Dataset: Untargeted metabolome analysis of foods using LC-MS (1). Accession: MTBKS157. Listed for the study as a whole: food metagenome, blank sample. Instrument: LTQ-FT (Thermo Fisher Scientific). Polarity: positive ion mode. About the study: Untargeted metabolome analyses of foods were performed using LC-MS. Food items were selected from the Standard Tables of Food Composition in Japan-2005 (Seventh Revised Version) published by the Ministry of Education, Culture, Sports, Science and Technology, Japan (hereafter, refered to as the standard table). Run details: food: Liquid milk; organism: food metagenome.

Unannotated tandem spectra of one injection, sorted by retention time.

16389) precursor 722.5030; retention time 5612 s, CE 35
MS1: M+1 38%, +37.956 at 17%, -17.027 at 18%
705.5086 100
706.5050 55
687.6237 9
579.0264 8
617.4460 6
621.5399 6
600.3955 5
530.4811 4
335.3343 4
397.3016 4
679.3703 4
265.1873 3
375.1586 3
511.2754 3
324.3055 2
353.2577 2
661.6562 2
469.0520 2

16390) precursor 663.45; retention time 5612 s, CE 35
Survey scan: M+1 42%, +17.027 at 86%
607.3022 100
551.3618 56
495.4612 10
621.8227 4
610.5770 3

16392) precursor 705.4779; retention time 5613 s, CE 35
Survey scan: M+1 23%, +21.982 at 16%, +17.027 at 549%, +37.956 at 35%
686.9113 100
273.4385 36
352.8325 14

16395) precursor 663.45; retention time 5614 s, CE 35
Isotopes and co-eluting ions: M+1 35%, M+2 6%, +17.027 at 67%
607.4500 100
551.3428 56
606.8127 4
495.2927 3

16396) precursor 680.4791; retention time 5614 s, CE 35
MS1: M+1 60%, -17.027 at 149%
663.4958 100
296.9998 10
182.9675 10
336.1297 9
427.4042 7

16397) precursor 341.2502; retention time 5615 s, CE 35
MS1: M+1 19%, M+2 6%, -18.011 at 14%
325.2947 100
307.1008 6
174.8962 4
326.3885 4
137.0180 3
259.0986 3
260.3283 3

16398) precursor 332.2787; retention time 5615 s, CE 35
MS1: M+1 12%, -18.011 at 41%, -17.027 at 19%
314.7908 100
279.2922 66
304.3624 27
190.8040 20
119.0813 10
283.3073 9
136.8211 5
242.8967 5
253.0089 4
287.3132 4
192.9625 2

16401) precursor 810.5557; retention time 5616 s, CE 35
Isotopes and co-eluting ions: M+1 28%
794.0233 100
793.1116 76
794.6770 54
253.1130 20
779.6035 16
419.1672 14
706.2799 14
442.2574 12
536.3276 11
366.9258 11
318.0209 10
776.0141 5
583.3932 5
319.3202 4
324.0850 4
668.5278 3

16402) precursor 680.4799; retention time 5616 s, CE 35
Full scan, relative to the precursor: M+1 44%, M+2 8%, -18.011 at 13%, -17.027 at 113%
663.5366 100
662.7286 64
644.3286 64
661.7425 25
532.5057 20
336.1552 16
634.2139 16
676.8366 15
425.0281 13
380.9531 13
511.5330 12
564.1373 11
642.2073 10
386.4382 8
327.3330 8
645.3914 7
606.5566 7
486.2305 7
624.2877 6
549.2806 6
573.4703 6
492.5688 6
368.2162 5
397.1804 5
506.6586 4
536.3486 4
574.1263 4
576.5245 3

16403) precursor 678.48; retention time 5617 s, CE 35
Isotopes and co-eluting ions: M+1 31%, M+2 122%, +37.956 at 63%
661.4789 100
660.8616 35
291.1491 9
617.4565 8
335.1259 7
423.6782 6
403.1137 5
255.0350 5
317.2940 5
582.2776 4
484.3031 4
643.3823 4
573.2603 4
596.2325 3
652.1688 3
549.0546 3
343.0811 3
632.2267 3
529.6202 3
629.4659 2
659.9619 2
585.3082 2

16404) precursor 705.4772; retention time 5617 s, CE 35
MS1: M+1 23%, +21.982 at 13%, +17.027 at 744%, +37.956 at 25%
335.0213 100
291.3464 98
687.5799 96
271.0651 93
661.3828 86
299.1527 77
441.4149 52
327.3510 47
588.2103 38
476.2841 37
633.0509 35
353.1259 33
519.2200 31
597.5948 31
208.8182 31
219.2238 30
545.3273 27
616.2316 27
525.2609 26
573.2610 21
660.1881 21
485.2074 20
394.2830 19
543.1573 19
377.3866 19
686.8008 18
618.5861 13
423.4198 13
670.8415 12
309.2699 9
249.0024 9
529.3407 9
569.4494 8
335.6943 7

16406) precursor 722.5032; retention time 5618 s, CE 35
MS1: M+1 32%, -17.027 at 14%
705.3027 100
335.2090 6
579.2897 5
291.2477 5
309.0526 5
617.1556 4
485.3736 4
661.2406 3
235.1318 3
353.2097 2

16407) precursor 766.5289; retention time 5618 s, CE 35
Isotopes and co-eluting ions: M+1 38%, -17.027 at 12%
750.3414 100
749.4946 22
335.3848 6
706.4666 6
308.9512 4
485.5547 4
248.2204 4
529.5382 4
292.3460 3
618.3201 3
290.9878 3
624.3771 3
697.4291 3
397.2678 2
731.9092 2

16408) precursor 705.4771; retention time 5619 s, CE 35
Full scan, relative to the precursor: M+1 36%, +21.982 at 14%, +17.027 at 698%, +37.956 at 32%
291.2683 100
661.6064 77
309.2432 44
335.1196 38
687.5009 30
367.2956 29
467.0508 22
594.1696 22
575.0992 20
579.5427 20
403.2029 20
264.9777 18
573.3743 18
216.9320 16
387.1237 16
299.0571 15
617.5854 15
340.6606 15
491.4193 15
670.4214 14
530.0590 12
469.5616 11
535.1259 11
343.1798 9
385.2597 9
651.3232 9
423.1227 8
513.0165 8
397.3854 7
612.5298 6
526.6074 6
645.6542 6
378.8868 5
235.0614 4
595.0571 3

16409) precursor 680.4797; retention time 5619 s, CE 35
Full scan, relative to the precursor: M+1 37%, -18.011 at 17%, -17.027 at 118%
321.8991 100
597.6378 53
662.1427 42
536.3975 33
648.3932 33
606.4443 24
542.1575 15

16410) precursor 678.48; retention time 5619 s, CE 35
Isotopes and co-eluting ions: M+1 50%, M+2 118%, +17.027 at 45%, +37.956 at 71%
661.2963 100
291.1750 6
397.1562 3
221.1230 3
573.4030 3
535.3928 3
274.2535 3
335.3698 3
642.1215 2
617.0843 2
219.0860 2
627.6068 2

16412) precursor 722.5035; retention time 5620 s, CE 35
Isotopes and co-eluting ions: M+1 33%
705.3266 100
291.2811 9
661.3236 6
617.4070 6
335.2333 4
317.2960 3
579.2078 3
352.9706 3
309.1531 2

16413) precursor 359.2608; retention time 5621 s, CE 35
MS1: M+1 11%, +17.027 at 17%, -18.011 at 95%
341.2776 100
251.3155 25
323.1171 5
247.1571 4
165.0012 3
299.3041 3
205.1377 3
354.0289 2
183.1430 2

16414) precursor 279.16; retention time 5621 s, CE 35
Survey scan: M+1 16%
204.8138 100
221.1613 21
261.2649 14
149.0690 8
243.2707 5
94.9568 4
120.9794 3
193.2102 3

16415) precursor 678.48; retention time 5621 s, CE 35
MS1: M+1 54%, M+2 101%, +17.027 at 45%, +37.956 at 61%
661.3597 100
291.2330 7
555.1055 5
399.3870 4
335.3513 3
504.3424 3
518.4281 2
537.5016 2
659.4932 2

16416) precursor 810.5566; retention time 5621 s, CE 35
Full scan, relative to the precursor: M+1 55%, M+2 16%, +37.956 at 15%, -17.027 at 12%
793.8484 100
794.5241 73
747.6359 14
264.8940 12
695.5966 12
292.2670 10
530.3881 8
425.3088 7
336.1371 7
354.2070 7
485.2052 6
776.1519 4
557.9961 4
705.4984 4
750.3609 3
441.1667 2

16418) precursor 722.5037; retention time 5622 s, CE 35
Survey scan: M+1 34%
705.3824 100
291.2731 7
617.4736 4
441.2831 4
573.4467 4
353.0587 4
265.0213 2
661.3843 2
555.2195 2
579.2170 2

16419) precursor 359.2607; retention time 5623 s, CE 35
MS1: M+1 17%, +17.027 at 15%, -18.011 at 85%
341.4003 100
251.2756 31
265.3015 14
323.3115 8
247.2539 4
315.2709 4
173.0201 3
150.8069 2
121.1071 2

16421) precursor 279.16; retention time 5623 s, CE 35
204.7815 100
221.2635 41
261.2534 39
148.9827 13
237.2175 10
169.1109 7
94.9842 7
203.1364 6
155.0699 5
166.8806 5
161.2104 4
108.9985 4
183.0850 3
135.1319 3
137.0290 3
164.8414 2
146.8896 2
187.1852 2

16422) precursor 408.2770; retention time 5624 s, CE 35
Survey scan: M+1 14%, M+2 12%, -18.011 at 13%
390.1141 100
391.0713 54
359.4257 36
373.1435 35
337.3730 30
358.7859 27
367.3573 20
341.4038 18
142.9768 17
326.9883 17
323.0754 16
273.1477 14
120.8763 13
247.2289 11
343.1233 10
287.1327 10
186.9124 8
267.3177 8
297.9520 8
365.2419 8
241.0674 7
281.2814 7
363.3122 7
377.1500 7
229.9690 5
185.0929 5
360.1455 5
208.1839 4
301.1545 4
278.2568 4
159.1380 4
236.1081 4
362.2658 3
177.2288 3
182.9945 3
118.8839 3

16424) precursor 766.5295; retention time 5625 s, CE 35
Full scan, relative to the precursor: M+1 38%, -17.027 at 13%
749.3356 100
291.3401 8
309.2100 4
353.1787 4
623.4155 3
705.5237 3
529.2151 3
335.0814 3
397.2615 3

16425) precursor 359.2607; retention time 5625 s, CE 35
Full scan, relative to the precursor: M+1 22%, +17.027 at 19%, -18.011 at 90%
341.2856 100
251.2639 37
265.2781 14
247.2929 6
315.2795 3
120.9816 2

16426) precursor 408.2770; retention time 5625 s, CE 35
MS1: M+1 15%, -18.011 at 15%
390.2786 100
359.0994 47
391.2971 30
367.3360 14
181.0057 14
265.1143 11
357.0873 11
300.0598 11
348.2356 10
173.0955 10
399.7409 9
133.0712 8
372.8341 8
120.9794 7
257.2310 6
185.1107 6
267.2187 6
265.8864 6
334.1571 6
281.2701 5
341.6841 5
294.0930 4
337.2933 4
131.1438 3
134.9780 3
159.0630 3
286.3285 3
343.2762 3
128.8478 3
332.7696 2

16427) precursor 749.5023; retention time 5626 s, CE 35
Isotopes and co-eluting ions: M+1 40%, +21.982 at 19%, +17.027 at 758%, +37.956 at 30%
291.0829 100
546.3978 88
353.0680 78
397.3087 72
361.2618 67
309.3470 66
315.0251 57
731.6863 52
557.2100 49
316.9312 48
510.4780 46
247.2082 43
705.4061 42
701.7476 38
688.9295 33
652.4474 28
235.0730 27
335.1548 27
664.1967 26
441.2084 21
299.1177 21
573.4606 15
267.0659 14
493.1324 14
394.4706 13
525.6127 10

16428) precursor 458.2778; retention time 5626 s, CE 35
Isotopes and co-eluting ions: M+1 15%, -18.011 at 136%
440.2784 100
436.0067 43
412.0273 25
441.4239 22
414.9586 19
426.2799 17
396.3332 17
413.4594 16
351.1697 15
422.6958 15
367.7628 15
134.8451 15
239.2177 14
371.1797 14
206.9650 14
399.2827 13
429.6736 11
203.0901 11
270.2596 10
384.9885 9
192.9432 9
381.4003 9
393.2156 9
389.4132 9
204.9281 8
313.8696 8
160.8452 8
425.1128 7
401.1708 7
133.0728 7
169.0735 6
373.2663 6
292.2625 6
248.0216 6
305.3134 5
156.0953 5

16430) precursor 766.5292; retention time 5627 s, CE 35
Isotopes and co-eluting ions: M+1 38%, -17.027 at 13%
749.3926 100
291.2010 8
334.9739 5
661.3808 3
748.6824 3
309.1875 3
353.2444 3
485.2482 3
529.1974 2
623.2292 2
273.2906 2

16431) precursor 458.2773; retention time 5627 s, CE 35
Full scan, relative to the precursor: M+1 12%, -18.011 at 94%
440.1353 100
441.0956 66
412.2175 19
409.1823 18
245.1933 16
328.0398 16
197.1155 16
429.3667 15
411.5002 13
426.7620 12
193.0059 11
384.2277 10
390.3420 10
439.4498 9
278.7529 9
399.7058 9
327.0916 8
366.1603 8
398.7890 7
308.0149 6
173.0129 6
225.1757 5
422.3266 5
351.2662 5
261.0248 5
378.7325 4
386.9482 3
243.1562 3
404.7435 3

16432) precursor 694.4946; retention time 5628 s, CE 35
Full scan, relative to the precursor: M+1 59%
663.3738 100
607.4442 4
676.8495 3

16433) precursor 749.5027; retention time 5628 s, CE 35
485.2836 100
731.2372 95
651.3844 73
309.2125 72
705.3657 57
311.1218 53
605.1357 38
714.3924 38
521.5281 37
524.2488 37
687.1708 31
579.3284 22
511.0897 19
333.3710 17
507.2825 16
289.3258 15
665.4101 14
261.1838 12
617.3215 11
255.0945 9

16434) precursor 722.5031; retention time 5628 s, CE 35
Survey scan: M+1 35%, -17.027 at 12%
706.3771 100
707.4612 39
662.3103 6
336.1068 5
235.2531 4
290.9503 3
423.6673 2
689.3619 2
580.3416 2
343.1739 2

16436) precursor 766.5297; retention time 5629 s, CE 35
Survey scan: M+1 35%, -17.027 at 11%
749.4094 100
291.2549 7
623.2585 7
661.3132 4
335.2208 4
731.2012 3
309.1478 3

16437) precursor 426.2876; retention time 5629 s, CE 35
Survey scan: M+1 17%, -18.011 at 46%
408.1628 100
263.1402 37
391.0503 30
161.0493 25
281.1780 25
394.7894 23
233.9108 22
272.1685 18
354.1321 16
297.2452 14
402.0486 14
382.0984 13
266.2944 13
273.3285 12
332.3192 11
338.2542 9
377.3089 9
365.3901 9
363.2334 8
409.2247 8
268.1669 8
188.0294 7
169.9602 6
240.8392 6
151.1333 6
149.1736 4
349.2857 4

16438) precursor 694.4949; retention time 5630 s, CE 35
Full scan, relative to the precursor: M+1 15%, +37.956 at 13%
663.4086 100
676.4210 6

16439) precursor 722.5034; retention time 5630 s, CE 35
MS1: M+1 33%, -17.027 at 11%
706.3231 100
707.3299 71
663.4476 10
662.4791 7
618.4218 5
617.4406 5
581.1774 4
689.2680 3
299.2634 3
470.4904 3
580.3275 3
212.0504 3
380.3882 3
398.0223 3
220.9068 3
661.4459 2

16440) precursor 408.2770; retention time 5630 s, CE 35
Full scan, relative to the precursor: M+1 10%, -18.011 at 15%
390.1216 100
358.9204 43
391.2303 42
286.8907 26
265.3247 22
318.1221 21
377.3214 18
206.8266 12
352.3938 11
318.8097 9
173.0748 8
337.3535 8
304.3470 8
338.7310 5
243.0731 5
323.6625 4
341.3250 3
278.8656 3
168.8948 3
372.9722 3
